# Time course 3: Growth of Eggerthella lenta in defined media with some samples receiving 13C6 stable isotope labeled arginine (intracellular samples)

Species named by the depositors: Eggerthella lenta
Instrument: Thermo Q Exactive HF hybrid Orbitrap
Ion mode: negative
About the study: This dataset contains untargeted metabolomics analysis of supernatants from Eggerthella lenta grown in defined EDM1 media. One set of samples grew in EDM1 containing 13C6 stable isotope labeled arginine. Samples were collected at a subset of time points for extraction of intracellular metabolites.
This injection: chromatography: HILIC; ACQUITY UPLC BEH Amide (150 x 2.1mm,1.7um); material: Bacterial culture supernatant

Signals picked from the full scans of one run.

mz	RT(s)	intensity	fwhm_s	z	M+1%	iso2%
198.8942	590	3.2e4	14	-	-	-
296.8201	590	2.3e4	8	-	-	-
134.8652	590	1.9e4	14	-	-	-
217.8541	590	1.8e4	10	-	-	-
135.8948	590	1.6e4	11	-	-	-
195.9059	590	1.6e4	15	-	-	-
154.9283	590	1.5e4	11	-	-	-
348.8435	590	1.5e4	11	-	-	-
413.0337	590	1.4e4	8	-	-	-
134.8947	591	1.5e5	11	-	-	-
194.9059	591	9.3e4	22	-	-	-
248.9220	591	8.6e4	13	1	13	-
146.9660	591	8.2e4	9	-	-	-
387.0542	591	7.8e4	5	-	-	-
178.8843	591	6.7e4	14	-	-	-
181.9472	591	4.4e4	13	-	-	-
237.8977	591	4.0e4	11	-	-	-
316.8536	591	4.0e4	12	-	-	-
213.8799	591	3.7e4	11	-	-	-
210.9626	591	3.3e4	12	-	-	-
132.8679	591	2.5e4	7	-	-	-
232.9444	591	2.3e4	12	-	-	-
264.8821	591	2.1e4	12	-	-	-
215.8769	591	1.9e4	5	-	-	-
91.0078	591	1.8e4	6	-	-	-
414.8310	591	1.7e4	11	-	-	-
456.8470	591	1.7e4	13	-	-	-
162.9138	591	1.5e4	5	-	-	-
352.0281	592	4.6e4	6	-	-	-
120.0111	592	2.3e4	5	-	-	-
380.9579	592	2.1e4	4	-	-	-
285.0400	592	1.9e4	5	-	-	-
191.0198	593	2.3e5	18	-	-	-
260.9985	593	1.5e5	4	-	-	-
358.9758	593	1.4e5	3	-	-	-
379.9449	593	8.3e4	4	-	-	-
456.9533	593	7.3e4	3	-	-	-
91.0193	593	5.6e4	30	-	-	-
434.9710	593	4.8e4	3	-	-	-
266.0344	593	2.9e4	4	-	-	-
74.0063	593	2.7e4	3	-	-	-
390.9133	593	2.3e4	3	-	-	-
195.0511	593	1.7e4	4	-	-	-
153.9804	593	1.6e4	3	-	-	-
262.9946	593	1.4e4	3	-	-	-
151.9845	594	1.9e5	3	-	-	-
501.0231	594	1.6e5	3	-	-	-
179.0562	594	1.3e5	4	1	7	-
203.9428	594	1.3e5	4	-	-	-
411.0177	594	1.0e5	3	-	-	-
74.0071	594	9.7e4	3	-	-	-
276.9417	594	8.2e4	3	-	-	-
429.0282	594	7.3e4	4	-	-	-
64.9526	594	5.2e4	3	-	-	-
117.9968	594	3.8e4	4	-	-	-
243.0078	594	3.5e4	3	-	-	-
86.0247	594	3.4e4	4	-	-	-
340.9393	594	3.4e4	3	-	-	-
294.9518	594	3.3e4	3	-	-	-
122.0083	594	3.2e4	3	-	-	-
63.9448	594	2.8e4	3	-	-	-
240.0608	594	2.5e4	3	-	-	-
64.9515	594	2.3e4	3	-	-	-
63.9438	594	2.0e4	3	-	-	-
60.2535	594	1.6e4	3	-	-	-
60.0052	594	1.6e4	3	-	-	-
60.2544	594	1.5e4	3	-	-	-
358.9660	595	9.0e4	4	-	-	-
594.0396	595	7.1e4	7	-	-	-
132.9235	595	5.0e4	10	-	-	-
212.9993	596	2.3e4	5	-	-	-
115.9446	596	2.0e4	7	-	-	-
118.0297	596	1.6e4	11	-	-	-
212.0202	596	1.6e4	21	-	-	-
214.0806	596	1.4e4	11	-	-	-
101.9338	596	1.2e5	14	-	-	-
98.0248	596	1.2e5	90	-	-	-
79.9573	596	8.7e4	4	-	-	-
251.9040	596	6.9e4	4	-	-	-
119.0350	596	5.3e4	66	-	-	-
198.9190	596	4.9e4	3	-	-	-
97.9644	596	4.9e4	3	-	-	-
292.8953	596	3.9e4	3	-	-	-
176.0387	596	3.6e4	16	-	-	-
96.6918	596	2.9e4	5	-	-	-
304.9823	596	2.7e4	7	-	-	-
198.9276	596	2.7e4	4	-	-	-
233.1546	596	2.4e4	10	-	-	-
92.0254	596	2.3e4	9	-	-	-
117.0751	596	2.1e4	10	-	-	-
316.8724	596	2.0e4	4	-	-	-
194.1637	596	2.0e4	3	-	-	-
95.9522	596	1.8e4	6	-	-	-
116.0581	596	1.6e4	41	-	-	-
117.9250	596	1.5e4	56	-	-	-
261.8357	597	1.7e5	4	-	-	-
179.8826	597	1.7e5	5	-	-	-
257.8452	597	1.2e5	3	-	-	-
276.8424	597	1.0e5	3	-	-	-
297.9093	597	5.8e4	5	-	-	-
251.8676	597	4.6e4	4	-	-	-
346.8142	597	4.1e4	4	-	-	-
232.8835	597	3.5e4	5	-	-	-
97.2295	597	2.8e4	4	-	-	-
341.9357	597	2.6e4	6	-	-	-
143.0543	597	2.1e4	8	-	-	-
116.9961	597	1.9e4	8	-	-	-
117.0433	597	1.8e4	14	-	-	-
158.0459	597	1.7e4	5	-	-	-
64.9613	597	1.7e4	3	-	-	-
119.0243	597	1.6e4	10	-	-	-
178.9129	597	1.4e4	4	-	-	-
129.0558	598	1.3e5	94	-	-	-
314.8772	598	1.2e5	5	-	-	-
197.8855	598	7.4e4	6	-	-	-
142.9290	598	4.4e4	48	-	-	-
218.9051	598	4.3e4	6	-	-	-
111.9472	598	3.6e4	7	-	-	-
102.9320	598	3.2e4	10	-	-	-
186.9341	598	3.0e4	13	-	-	-
238.8885	598	2.8e4	5	-	-	-
115.8983	598	2.6e4	7	-	-	-
185.9474	598	2.4e4	12	-	-	-
327.9202	598	1.8e4	4	-	-	-
117.0214	598	1.7e4	14	-	-	-
142.9442	598	1.7e4	8	-	-	-
145.9417	598	1.7e4	26	-	-	-
159.9392	598	1.5e4	33	-	-	-
116.0124	598	1.5e4	7	-	-	-
128.0090	598	1.4e4	15	-	-	-
237.8883	598	1.5e5	7	-	-	-
145.9237	598	1.0e5	48	-	-	-
194.9748	598	8.3e4	4	-	-	-
294.8623	598	7.0e4	6	-	-	-
188.9417	598	4.6e4	15	-	-	-
336.8590	598	4.1e4	5	-	-	-
164.9476	598	3.4e4	7	-	-	-
171.9106	598	2.8e4	28	-	-	-
90.9999	598	2.3e4	8	-	-	-
306.9098	598	2.2e4	3	-	-	-
124.9550	598	2.2e4	15	-	-	-
353.8996	598	1.6e4	3	-	-	-
119.9761	598	1.6e4	7	-	-	-
144.8917	598	1.4e4	15	-	-	-
567.0413	599	2.9e4	4	-	-	-
130.0509	600	2.1e5	15	-	-	-
134.8947	600	1.5e5	27	-	-	-
102.0197	600	1.5e5	35	-	-	-
233.9301	600	6.7e4	14	-	-	-
153.8686	600	3.9e4	25	-	-	-
237.8977	600	3.1e4	15	-	-	-
217.8540	600	3.0e4	16	-	-	-
438.1124	600	2.8e4	3	-	-	-
336.8687	600	2.6e4	4	-	-	-
314.8865	600	2.4e4	7	-	-	-
122.9757	600	2.0e4	10	-	-	-
157.9313	600	1.8e4	12	-	-	-
229.9373	600	1.3e5	17	-	-	-
161.9137	600	1.3e5	20	-	-	-
159.9653	600	1.2e5	15	-	-	-
216.8538	600	1.0e5	18	-	-	-
216.9187	600	9.5e4	9	-	-	-
96.9436	600	7.7e4	6	-	-	-
314.8961	600	6.1e4	8	-	-	-
136.8916	600	4.3e4	27	-	-	-
296.8203	600	3.8e4	9	1	34	-
155.8657	600	2.8e4	24	-	-	-
88.0405	600	2.8e4	82	-	-	-
210.9626	600	2.3e4	12	-	-	-
358.9765	600	2.0e4	7	-	-	-
214.8595	600	1.5e4	10	-	-	-
155.0463	600	1.4e4	17	-	-	-
179.8921	601	3.0e4	23	-	-	-
259.8490	601	3.0e4	8	-	-	-
231.9976	601	2.8e4	13	-	-	-
135.8948	601	2.3e4	23	-	-	-
231.9454	601	1.5e4	4	-	-	-
189.9403	601	1.5e4	13	-	-	-
412.8726	602	1.4e4	6	-	-	-
408.9678	603	1.1e5	6	1	12	14
91.0201	603	4.5e4	2	-	-	-
96.9782	603	3.5e4	5	-	-	-
160.9762	603	2.5e4	30	-	-	-
231.8698	603	2.2e4	12	-	-	-
316.8441	603	1.7e4	13	-	-	-
116.9063	603	1.7e4	7	-	-	-
116.9970	603	1.5e4	5	-	-	-
197.8951	604	5.9e4	15	-	-	-
410.9271	604	5.7e4	5	1	16	-
176.9360	604	5.7e4	24	-	-	-
292.9237	604	3.1e4	21	-	-	-
189.9317	604	2.5e4	25	-	-	-
194.9005	604	2.4e4	14	-	-	-
198.8944	604	2.2e4	24	-	-	-
114.0197	604	1.6e4	24	-	-	-
162.9138	604	1.6e4	16	-	-	-
192.0233	604	1.5e4	10	-	-	-
100.9260	604	1.5e4	24	-	-	-
98.0248	605	9.9e4	54	-	-	-
179.0562	605	6.1e4	22	-	-	-
332.9835	605	3.4e4	11	-	-	-
430.9621	605	3.2e4	11	-	-	-
267.0117	605	2.1e4	8	-	-	-
77.7508	605	1.5e4	8	-	-	-
408.9805	605	1.4e4	10	-	-	-
61.9969	606	2.4e4	5	-	-	-
61.9791	606	2.3e4	5	-	-	-
231.9941	606	2.0e4	5	-	-	-
140.9861	607	1.8e4	27	-	-	-
114.9341	609	6.4e4	46	-	-	-
116.9049	609	1.9e4	14	-	-	-
212.0199	609	1.5e4	20	-	-	-
199.8512	609	1.5e4	37	-	-	-
194.9465	609	1.6e5	23	-	-	-
113.9263	609	7.6e4	57	-	-	-
177.9032	609	2.2e4	48	-	-	-
78.9591	610	1.8e5	14	-	-	-
158.9786	610	1.6e5	34	1	12	-
130.0510	610	1.6e5	11	-	-	-
99.9259	610	1.2e5	91	-	-	-
248.9220	610	9.2e4	20	-	-	-
181.9378	610	3.4e4	20	-	-	-
412.8839	610	2.0e4	18	-	-	-
195.9058	610	1.9e4	25	-	-	-
116.9209	611	1.7e5	14	-	-	-
102.0197	611	1.1e5	38	-	-	-
160.9356	611	5.4e4	28	-	-	-
117.9191	611	4.5e4	57	-	-	-
395.1067	611	3.3e4	5	-	-	-
215.8768	611	2.8e4	23	-	-	-
284.9160	611	2.7e4	18	-	-	-
96.9528	611	2.3e4	17	-	-	-
98.9739	611	1.4e4	18	-	-	-
294.8715	614	2.1e4	24	-	-	-
336.8879	614	2.0e4	19	-	-	-
216.9285	615	8.3e4	24	-	-	-
213.8799	615	7.6e4	27	-	-	-
130.0510	616	1.5e5	11	-	-	-
194.9059	616	1.1e5	24	-	-	-
533.0152	616	4.5e4	4	1	21	-
387.0542	616	3.7e4	12	1	13	-
96.9873	616	2.8e4	10	-	-	-
115.9438	616	2.3e4	10	-	-	-
116.9515	616	2.1e4	15	-	-	-
117.0424	616	1.6e4	10	-	-	-
266.0039	616	1.5e4	6	-	-	-
181.9473	617	4.6e4	19	-	-	-
314.9057	617	4.5e4	22	-	-	-
316.8537	617	2.7e4	22	-	-	-
210.9502	617	1.8e4	19	-	-	-
115.8988	617	1.9e4	15	-	-	-
154.9283	619	1.5e4	22	-	-	-
91.0198	622	5.0e4	6	-	-	-
61.9973	622	2.7e4	6	-	-	-
116.0720	623	1.8e5	5	-	-	-
116.9210	624	1.1e5	24	-	-	-
78.9591	624	1.1e5	3	-	-	-
78.9591	627	1.2e5	10	-	-	-
116.9516	627	1.5e4	20	-	-	-
96.9875	627	1.9e4	11	-	-	-
115.9441	627	1.5e4	10	-	-	-
146.9614	630	3.3e4	9	-	-	-
294.9151	631	1.8e4	28	-	-	-
163.8975	632	4.5e4	43	-	-	-
130.0510	633	1.5e5	11	-	-	-
226.9277	633	8.1e4	33	-	-	-
242.9437	633	5.3e4	48	-	-	-
304.9145	633	5.2e4	28	-	-	-
91.0201	633	5.0e4	10	-	-	-
248.9097	633	3.6e4	40	-	-	-
129.9364	633	2.7e4	43	-	-	-
278.8990	633	2.6e4	31	-	-	-
310.8800	633	2.5e4	21	-	-	-
174.9996	633	2.2e4	16	-	-	-
246.8867	633	1.5e4	29	-	-	-
146.9613	634	3.8e4	4	-	-	-
96.9879	634	1.4e4	6	-	-	-
208.9170	635	2.2e4	33	-	-	-
316.8972	635	2.0e4	32	-	-	-
372.9018	635	1.9e4	32	-	-	-
146.9613	637	3.6e4	22	-	-	-
129.0558	638	1.1e5	17	-	-	-
78.9591	638	9.1e4	5	-	-	-
164.9273	638	1.9e4	39	-	-	-
90.9878	639	4.2e4	21	-	-	-
96.9602	640	1.0e5	58	-	-	-
178.9491	640	3.7e4	34	-	-	-
310.9313	640	1.8e4	49	-	-	-
130.0510	641	1.6e5	11	-	-	-
202.9291	641	4.9e4	58	-	-	-
191.9464	641	2.6e4	55	-	-	-
192.9002	641	2.5e4	67	-	-	-
223.9087	641	1.9e4	41	-	-	-
388.8745	641	1.7e4	32	-	-	-
171.9319	641	1.5e4	47	-	-	-
394.8403	641	1.5e4	55	-	-	-
165.8945	642	1.8e4	27	-	-	-
320.8865	642	4.0e4	45	-	-	-
326.8526	643	2.0e4	43	-	-	-
174.9154	643	1.8e4	5	-	-	-
130.0510	648	1.6e5	7	-	-	-
100.9337	648	1.4e5	6	-	-	-
96.9521	652	1.4e4	14	-	-	-
102.0197	653	9.4e4	11	-	-	-
100.9337	654	1.2e5	6	-	-	-
146.9613	654	2.4e4	13	-	-	-
78.9591	656	8.5e4	11	-	-	-
285.9088	660	3.3e4	34	-	-	-
239.9032	660	2.5e4	31	-	-	-
100.9337	661	1.0e5	11	-	-	-
132.8679	662	1.3e5	28	-	-	-
91.0191	664	3.8e4	6	-	-	-
61.9970	666	2.1e4	6	-	-	-
61.9793	668	2.4e4	24	-	-	-
146.9617	674	1.6e4	18	-	-	-
130.0510	675	1.6e5	10	-	-	-
129.0558	676	1.2e5	32	-	-	-
78.9591	676	7.9e4	20	-	-	-
61.9968	676	1.8e4	7	-	-	-
116.9959	676	1.5e4	22	-	-	-
91.0191	679	4.4e4	10	-	-	-
61.9797	681	1.9e4	4	-	-	-
130.0510	684	1.5e5	12	-	-	-
61.9790	684	2.2e4	4	-	-	-
91.0197	686	4.6e4	10	-	-	-
212.1328	686	1.4e4	21	-	-	-
98.0248	690	8.5e4	56	-	-	-
117.0428	690	1.5e4	9	-	-	-
130.0510	691	1.7e5	6	-	-	-
129.0558	691	1.4e5	17	-	-	-
102.0197	691	1.1e5	33	-	-	-
116.9964	697	1.6e4	20	-	-	-
179.9812	700	1.6e4	25	-	-	-
130.0510	700	1.6e5	14	-	-	-
129.0558	700	1.5e5	14	-	-	-
146.9612	700	1.4e4	5	-	-	-
129.9758	701	7.0e4	77	-	-	-
91.0192	702	4.3e4	4	-	-	-
115.9210	704	1.2e5	3	-	-	-
129.9758	706	7.3e4	6	-	-	-
150.9829	707	1.5e4	23	-	-	-
117.0213	709	1.8e4	14	-	-	-
102.0197	714	1.1e5	25	-	-	-
130.0510	715	1.7e5	8	-	-	-
129.0558	715	1.5e5	8	-	-	-
119.0350	715	4.0e4	34	-	-	-
129.9758	719	1.0e5	12	-	-	-
